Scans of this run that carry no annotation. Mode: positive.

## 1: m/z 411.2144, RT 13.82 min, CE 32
379.1899 (100), 309.1473 (33), 80.9476 (17), 82.9451 (15), 394.1935 (14)

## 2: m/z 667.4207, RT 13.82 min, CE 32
631.4042 (100), 613.3853 (94), 667.4118 (80), 299.8051 (63), 649.4088 (60), 385.0138 (52), 333.2017 (52), 129.8802 (50)

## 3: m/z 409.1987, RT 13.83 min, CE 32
409.1986 (100), 365.2063 (1)

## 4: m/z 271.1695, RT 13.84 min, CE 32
224.9572 (100), 84.9593 (77), 257.0304 (72), 211.9368 (67), 155.0853 (56), 169.1018 (55), 81.0336 (46), 143.0853 (43), 80.9472 (42), 238.9659 (41), 218.8894 (40), 196.9564 (37), 69.0698 (36), 224.8966 (34), 227.0238 (33), 105.0334 (32), 216.8794 (31), 180.9638 (30)

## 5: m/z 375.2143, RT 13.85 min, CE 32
159.0144 (100), 80.9480 (60), 248.9151 (57), 82.9439 (45)

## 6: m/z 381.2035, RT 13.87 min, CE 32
381.2007 (100), 80.9474 (4), 119.7103 (3), 130.9445 (2)

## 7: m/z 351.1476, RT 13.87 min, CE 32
337.1323 (100), 84.9598 (70), 322.9559 (43), 218.8692 (32), 202.8740 (30), 304.9437 (27), 220.8838 (25), 319.1262 (14), 274.9785 (8), 258.8645 (8), 336.9431 (8), 219.8721 (7), 201.8652 (6), 272.9817 (6), 67.9355 (6), 286.9310 (5), 305.9488 (5), 80.9484 (5), 84.9391 (5), 234.8992 (4), 319.2152 (4), 200.8596 (4), 70.9156 (3)

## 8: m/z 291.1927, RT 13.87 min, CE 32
291.1938 (100), 249.1845 (80), 218.8675 (44), 220.8845 (21), 208.8824 (12), 176.0816 (11), 202.8728 (11), 276.9432 (9), 263.0948 (9), 219.8723 (9), 262.8249 (8), 259.1127 (7), 190.8735 (6), 84.9599 (6), 84.9378 (6), 117.0691 (6), 69.0700 (5), 72.9359 (5), 80.9486 (5)

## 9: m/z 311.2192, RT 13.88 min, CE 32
311.2198 (100), 84.9596 (3), 80.9479 (2), 225.0423 (2), 293.2118 (2), 218.8678 (1), 72.9380 (1), 296.9161 (1), 208.8845 (1), 293.1462 (1), 73.0471 (1), 90.0555 (1), 82.9439 (1), 145.8530 (1), 89.0911 (1), 241.0401 (1)

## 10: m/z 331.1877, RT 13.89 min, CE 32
331.1917 (100), 98.9843 (24), 80.9475 (4), 176.9878 (4), 296.9523 (4), 84.9590 (4), 299.1573 (3), 317.1499 (3), 100.0839 (3), 253.0847 (3), 72.9397 (3), 243.8721 (3), 192.0045 (3), 115.8864 (3)

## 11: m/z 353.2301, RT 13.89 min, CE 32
353.2333 (100), 73.0650 (5), 80.9486 (4), 274.9811 (4), 339.1428 (4), 317.2090 (4), 266.9881 (3)

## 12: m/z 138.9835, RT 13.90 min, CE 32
65.7123 (100), 54.5390 (95)

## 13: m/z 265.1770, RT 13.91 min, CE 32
220.9947 (100), 227.9523 (98), 251.0075 (64), 202.9846 (61), 84.9597 (55), 237.9096 (52), 232.9968 (49), 208.8835 (47), 236.9570 (41), 146.9733 (40), 224.8750 (36), 190.9845 (30), 251.9267 (28), 234.9623 (27), 250.9021 (26), 206.8677 (25), 176.8996 (23), 81.0701 (20)

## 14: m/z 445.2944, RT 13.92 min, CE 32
445.2938 (100), 302.7945 (55), 409.2792 (46), 391.2626 (30), 80.9485 (27), 84.0808 (27)

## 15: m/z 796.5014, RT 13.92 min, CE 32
796.4999 (100), 778.4940 (16), 550.3217 (5), 760.4851 (5), 57.9493 (3), 73.9899 (2)

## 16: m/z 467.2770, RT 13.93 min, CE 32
467.2733 (100), 171.0445 (18), 185.5922 (16), 55.6065 (15), 114.9496 (15), 85.5391 (15), 60.1070 (15)

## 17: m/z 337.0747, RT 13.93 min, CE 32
337.0753 (100), 218.8673 (14), 220.8838 (9), 202.8745 (8), 290.9650 (6), 308.9736 (5), 258.8630 (4), 308.9014 (4), 322.9273 (3), 208.8822 (3), 230.8668 (2), 216.8855 (2), 67.9351 (2), 319.2248 (2), 219.8714 (2), 203.8790 (2), 200.8608 (2), 201.8660 (2), 236.8749 (1), 275.8537 (1), 272.9560 (1), 56.0865 (1)

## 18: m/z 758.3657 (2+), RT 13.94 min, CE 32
598.8922 (100), 596.8982 (37), 439.9162 (37), 599.8920 (36), 405.8734 (17), 917.8479 (17), 755.8666 (16), 916.8494 (14), 453.9272 (13), 437.9195 (13), 612.8926 (12), 918.8342 (12), 584.9023 (12), 594.8899 (10), 435.9240 (10), 397.9057 (9), 440.9207 (9), 423.8866 (9), 597.8923 (9), 307.8029 (8), 308.8068 (8), 600.8928 (8), 772.8859 (8), 613.9023 (7), 291.8066 (7), 771.8616 (7), 436.9225 (7), 740.4670 (6)

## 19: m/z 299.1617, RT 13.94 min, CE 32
285.0224 (100), 271.8574 (92), 253.8499 (91), 270.8178 (90), 281.0546 (75), 283.0430 (67), 84.9598 (57), 255.8616 (50), 273.8699 (49), 241.9137 (48), 171.1166 (42)

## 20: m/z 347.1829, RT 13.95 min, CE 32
347.1829 (100), 329.2465 (11), 233.0712 (6), 80.9477 (4), 66.9131 (2)

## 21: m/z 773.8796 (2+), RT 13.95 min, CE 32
598.8915 (100), 439.9168 (35), 599.8879 (34), 916.8404 (33), 757.8674 (26), 584.9028 (24), 596.8939 (18), 917.8306 (14), 758.8621 (13), 405.8769 (13), 612.8894 (12), 771.8545 (12), 453.9272 (12), 915.8380 (9), 743.8735 (9), 435.9181 (8), 440.9174 (8), 597.8868 (8), 626.8953 (7), 291.8054 (7), 467.9166 (7), 437.9214 (6), 380.7342 (6), 613.8869 (6), 585.9052 (6), 307.8022 (6), 753.8402 (6), 610.8936 (5)

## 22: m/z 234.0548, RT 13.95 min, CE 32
202.0491 (100), 145.0496 (95), 174.0505 (64), 72.9366 (34), 142.9795 (32), 90.9476 (29), 173.0487 (26), 84.9595 (25), 156.0400 (22), 102.9472 (22), 55.9345 (19), 158.9731 (17), 206.9277 (16), 147.9801 (16), 136.9557 (15), 220.0256 (14), 201.0437 (14), 218.1088 (14), 106.9637 (13), 128.9625 (13), 99.0798 (13), 144.9570 (13), 160.9870 (12), 132.9592 (11)

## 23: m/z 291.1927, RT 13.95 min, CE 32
249.1848 (100), 218.8675 (71), 220.8851 (30), 176.0804 (21), 202.8727 (19), 208.8831 (19), 219.8734 (19), 84.9597 (16), 276.9425 (14), 259.1168 (12), 263.8340 (11), 262.8269 (11), 203.8781 (11), 273.1816 (11), 102.9472 (11), 277.8372 (10), 72.9370 (10), 84.9375 (9), 234.9005 (9)

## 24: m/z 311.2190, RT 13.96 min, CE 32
311.2210 (100), 293.2102 (5), 84.9597 (3), 225.0447 (2), 296.9130 (2), 80.9476 (2), 82.9444 (2), 208.8839 (1), 73.0473 (1), 96.9376 (1), 218.8686 (1), 241.0415 (1), 302.7852 (1), 236.8791 (1), 146.9763 (1), 95.0860 (1)

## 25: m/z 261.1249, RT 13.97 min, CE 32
261.1279 (100), 135.0129 (3), 153.0242 (2), 201.0451 (2), 84.9598 (1), 218.8705 (1), 247.0501 (1), 169.9250 (1), 186.9280 (1), 220.8795 (1), 215.0969 (1), 168.9237 (1), 232.9745 (1), 214.9198 (1), 217.9646 (1), 214.8662 (1), 80.9475 (1), 204.9401 (1)

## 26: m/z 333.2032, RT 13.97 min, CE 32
218.8678 (100), 277.1035 (83), 315.1939 (61), 220.8844 (37), 297.1846 (31), 91.0541 (27), 248.1012 (26), 301.2230 (25)

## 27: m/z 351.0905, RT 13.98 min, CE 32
351.0928 (100), 218.8685 (59), 322.9591 (59), 304.9420 (58), 202.8732 (54), 220.8839 (44), 337.1315 (16), 84.9600 (15), 274.9802 (14), 340.9625 (10), 258.8608 (10), 319.2209 (9), 139.0154 (9), 301.2181 (9), 67.9356 (9), 201.8695 (9), 336.9477 (8), 51.9406 (8), 272.9803 (8), 80.9473 (8), 58.9372 (7), 333.1908 (7), 84.9376 (7), 203.8820 (7), 51.9020 (5)

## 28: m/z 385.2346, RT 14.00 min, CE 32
166.0235 (100), 353.2038 (72), 190.1679 (49), 80.9482 (43), 329.1382 (42), 204.1826 (40), 119.0867 (34), 242.1617 (28), 80.0561 (27), 77.8777 (24), 50.9183 (24)

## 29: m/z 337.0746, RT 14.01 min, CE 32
337.0768 (100), 218.8676 (16), 220.8853 (10), 202.8736 (8), 308.9724 (7), 322.9249 (5), 318.2168 (5), 300.2048 (5), 290.9628 (5), 258.8645 (4), 208.8841 (3), 308.9000 (3), 305.1246 (3), 219.8764 (3), 201.8651 (3), 304.9407 (2), 230.8705 (2), 234.9029 (2), 272.9495 (2), 190.8726 (2), 80.9479 (2), 216.8881 (2), 301.2115 (2), 51.9398 (2), 206.8687 (2), 67.9346 (2), 147.0805 (2)

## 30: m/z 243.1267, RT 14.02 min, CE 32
229.1126 (100), 211.1008 (17), 220.8859 (11), 196.9703 (9), 56.9651 (8), 229.0772 (7), 202.8740 (6), 210.9795 (5), 99.0805 (5), 84.9593 (4), 214.9745 (4), 105.0335 (4), 182.9432 (4), 196.9205 (4), 211.0621 (3), 184.9121 (3), 210.9355 (3), 228.9998 (3), 183.9423 (3), 228.9197 (3), 71.9520 (3), 166.9454 (3), 200.0142 (3), 95.0848 (3), 220.9278 (2), 83.0852 (2), 109.1019 (2), 186.9375 (2)

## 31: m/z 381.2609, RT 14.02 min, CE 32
171.0620 (100), 335.1169 (50), 353.1241 (23), 80.9481 (21), 179.0016 (20), 229.1139 (17), 173.0779 (15), 56.9648 (13)

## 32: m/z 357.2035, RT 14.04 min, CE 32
357.2039 (100), 267.0318 (12), 308.9697 (8), 202.8736 (8), 220.8841 (7), 290.9641 (6), 296.9530 (6), 218.8690 (6), 329.9047 (5), 80.9477 (4), 191.0850 (4), 185.1382 (4), 314.7532 (3), 122.9795 (3)

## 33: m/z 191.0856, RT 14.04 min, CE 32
191.0855 (100), 126.9262 (2), 145.9668 (2), 144.9369 (2), 163.9769 (1), 189.0702 (1), 127.9559 (1), 165.0703 (1)

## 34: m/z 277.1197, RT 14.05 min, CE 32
235.1694 (100), 277.1187 (91), 208.8842 (20), 179.1066 (14), 84.9600 (11), 57.0700 (11), 72.9374 (9), 190.8739 (8), 206.8703 (7), 248.9311 (6), 236.8819 (6), 248.8552 (5), 224.8773 (5), 191.8822 (4), 230.9181 (4), 262.9320 (4), 207.8797 (3), 218.8675 (3), 219.1391 (3), 266.8618 (3), 84.9384 (3), 249.0890 (3), 55.9352 (3), 105.0336 (3), 80.9478 (3), 252.8718 (3), 121.0996 (2), 58.9608 (2)

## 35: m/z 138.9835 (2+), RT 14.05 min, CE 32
136.2333 (100), 216.3527 (98), 152.5278 (95)

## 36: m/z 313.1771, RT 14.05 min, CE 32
299.0614 (100), 91.0543 (40), 149.0234 (21), 281.0488 (20), 283.0306 (18), 296.9486 (10), 220.8835 (9), 84.9602 (7), 297.0443 (6), 300.0620 (5), 80.9476 (5), 299.1401 (5), 57.0700 (5), 278.9396 (5), 265.0205 (5), 277.0971 (4), 143.9537 (4), 144.9953 (3), 145.9641 (3), 71.0851 (3), 214.9459 (3)

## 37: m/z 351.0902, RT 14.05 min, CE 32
351.0900 (100), 322.9566 (64), 218.8687 (52), 304.9413 (48), 202.8745 (44), 220.8833 (43), 274.9773 (16), 230.8685 (12), 337.1341 (12), 84.9602 (11), 336.9380 (10), 258.8609 (7), 200.8559 (7), 219.8736 (7), 272.9832 (7), 286.9286 (7), 80.9480 (7), 203.8788 (7), 139.0162 (6), 321.1726 (6), 201.8660 (6), 84.9381 (6), 216.8894 (6), 204.8113 (5)

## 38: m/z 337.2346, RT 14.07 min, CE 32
218.8682 (100), 202.8736 (48), 220.8842 (40), 290.9624 (32), 308.9693 (29), 209.1159 (25), 258.8641 (23), 208.8834 (23), 308.8973 (20), 219.8730 (17), 230.8697 (17), 139.0732 (16), 322.9097 (15), 242.9020 (14), 301.2154 (14), 67.9351 (13), 323.1173 (13), 203.8783 (12), 216.8905 (12), 84.9599 (10), 304.9450 (9), 102.9488 (9), 201.8662 (8), 80.9480 (8)

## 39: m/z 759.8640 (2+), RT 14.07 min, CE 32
598.8907 (100), 439.9153 (39), 599.8926 (30), 757.8657 (25), 596.8982 (16), 584.9059 (11), 405.8709 (11), 453.9243 (10), 435.9178 (10), 597.9033 (10), 612.8864 (9), 440.9242 (9), 920.8547 (9), 291.8056 (8), 600.8954 (8), 397.9069 (6), 437.9218 (6), 759.8597 (6), 303.8081 (6), 307.8033 (5), 423.8887 (5), 538.8718 (5), 743.8832 (5), 536.8539 (5), 380.7410 (5), 276.9470 (4), 594.8960 (4), 297.8133 (4)

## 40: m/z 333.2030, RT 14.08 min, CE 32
218.8690 (100), 315.1950 (82), 277.1070 (69), 80.9480 (48), 84.9601 (46), 98.9843 (41), 220.8838 (36), 248.1035 (36), 219.8693 (27), 91.0537 (25)

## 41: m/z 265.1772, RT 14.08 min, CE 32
265.1741 (100), 220.9964 (35), 227.9529 (31), 208.8844 (24), 84.9599 (22), 232.9980 (21), 202.9874 (18), 96.9378 (18), 251.0091 (18), 72.9371 (15), 237.9133 (13), 146.9751 (12), 206.8662 (12), 234.9605 (11), 236.9584 (11), 190.9850 (10), 196.9206 (10), 88.0625 (9), 220.9513 (9), 109.1011 (8), 176.9037 (8), 55.9443 (8)

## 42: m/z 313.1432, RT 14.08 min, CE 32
299.0616 (100), 91.0542 (46), 281.0514 (22), 149.0229 (18), 283.0291 (18), 296.9508 (8), 299.1395 (6), 297.0428 (5), 277.0939 (5), 265.0199 (5), 278.9431 (5), 81.0699 (4), 218.8653 (4), 80.9476 (4), 57.0703 (4), 202.8753 (4), 284.8470 (4), 71.0852 (4), 300.0654 (4), 84.9371 (3), 266.9922 (3), 280.8923 (3), 109.1008 (3)

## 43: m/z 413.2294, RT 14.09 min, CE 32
301.1404 (100), 381.2017 (42), 189.0164 (32), 381.2992 (23), 171.0054 (20)

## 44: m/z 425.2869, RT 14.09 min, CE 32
425.2925 (100), 215.0894 (30), 80.9477 (5), 172.8949 (3)

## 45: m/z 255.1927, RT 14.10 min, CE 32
84.9597 (100), 255.1943 (96), 222.9944 (59), 213.0101 (48), 208.9787 (43), 241.0059 (41), 194.9994 (30), 226.9833 (29), 164.9888 (24), 196.9569 (22), 139.0736 (13), 186.9366 (12), 168.9267 (12), 240.9398 (11), 190.9695 (11), 146.9789 (11), 80.9480 (11), 196.9201 (10), 183.0016 (9), 231.0232 (8), 176.9895 (8), 227.0310 (7), 183.9110 (7), 225.0427 (7), 125.0271 (7), 102.9706 (7), 203.9384 (7), 166.9465 (6)

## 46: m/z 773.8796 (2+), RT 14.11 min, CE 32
598.8917 (100), 439.9166 (39), 757.8606 (39), 916.8426 (30), 599.8900 (26), 596.8999 (21), 584.9061 (19), 612.8990 (17), 917.8278 (15), 758.8640 (15), 771.8546 (13), 435.9204 (12), 405.8785 (12), 453.9255 (10), 437.9188 (10), 755.5292 (10), 597.9011 (10), 594.8948 (9), 743.8819 (9), 755.8669 (9), 440.9235 (9), 915.8442 (8), 1074.8229 (8), 331.8011 (8), 423.8810 (7), 1075.7997 (7), 397.9041 (7), 914.8578 (7)

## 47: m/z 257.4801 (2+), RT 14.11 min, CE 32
242.9328 (100), 76.0391 (84), 84.9600 (50), 80.9484 (37), 227.4528 (36), 200.0150 (29), 95.0862 (27), 71.0859 (27), 243.9332 (23), 145.9675 (23), 197.9583 (21), 230.0260 (21), 197.0110 (18), 183.1754 (17), 224.9955 (16), 57.0704 (16), 211.9668 (16), 242.9929 (15), 196.9574 (15), 182.9128 (15), 236.4585 (15), 85.1015 (15), 224.9160 (14), 109.1013 (14), 210.9415 (14), 216.9156 (13), 187.9339 (13), 163.9781 (13)

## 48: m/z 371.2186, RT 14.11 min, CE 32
371.2209 (100), 304.9435 (8), 322.9519 (7), 282.2814 (6), 202.8740 (4), 218.8691 (3), 310.9313 (3), 80.9478 (3), 116.9389 (2), 268.8484 (2), 220.8876 (2), 141.9286 (2)

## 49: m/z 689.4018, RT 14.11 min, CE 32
689.4008 (100), 433.4281 (6), 199.1657 (6), 650.4424 (5)

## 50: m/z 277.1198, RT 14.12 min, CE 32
235.1692 (100), 208.8840 (26), 84.9596 (16), 179.1081 (13), 72.9372 (11), 57.0701 (9), 190.8732 (8), 248.9302 (8), 262.9309 (7), 248.8518 (6), 206.8653 (6), 230.9204 (6), 224.8784 (5), 191.8817 (5), 209.8906 (4), 207.8750 (4), 102.9487 (4), 236.8792 (4), 235.2229 (3), 173.0473 (3), 179.1387 (3), 80.9475 (3), 80.9758 (3), 90.9475 (3), 55.9348 (3), 84.9386 (3)

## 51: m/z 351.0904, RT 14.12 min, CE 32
351.0906 (100), 322.9562 (51), 218.8680 (44), 202.8735 (38), 220.8847 (37), 304.9451 (32), 274.9784 (14), 258.8621 (10), 219.8746 (8), 80.9479 (8), 336.9300 (7), 201.8667 (7), 230.8666 (7), 216.8920 (7), 337.1341 (5), 272.9788 (5), 84.9373 (5), 184.8618 (4)

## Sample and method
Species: Homo sapiens
Instrument: Thermo Q Exactive HF-X Orbitrap
Material: seminal plasma
Clinical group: low semen quality
Birth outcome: Not-live birth
This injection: seminal quality: LSQ
Project: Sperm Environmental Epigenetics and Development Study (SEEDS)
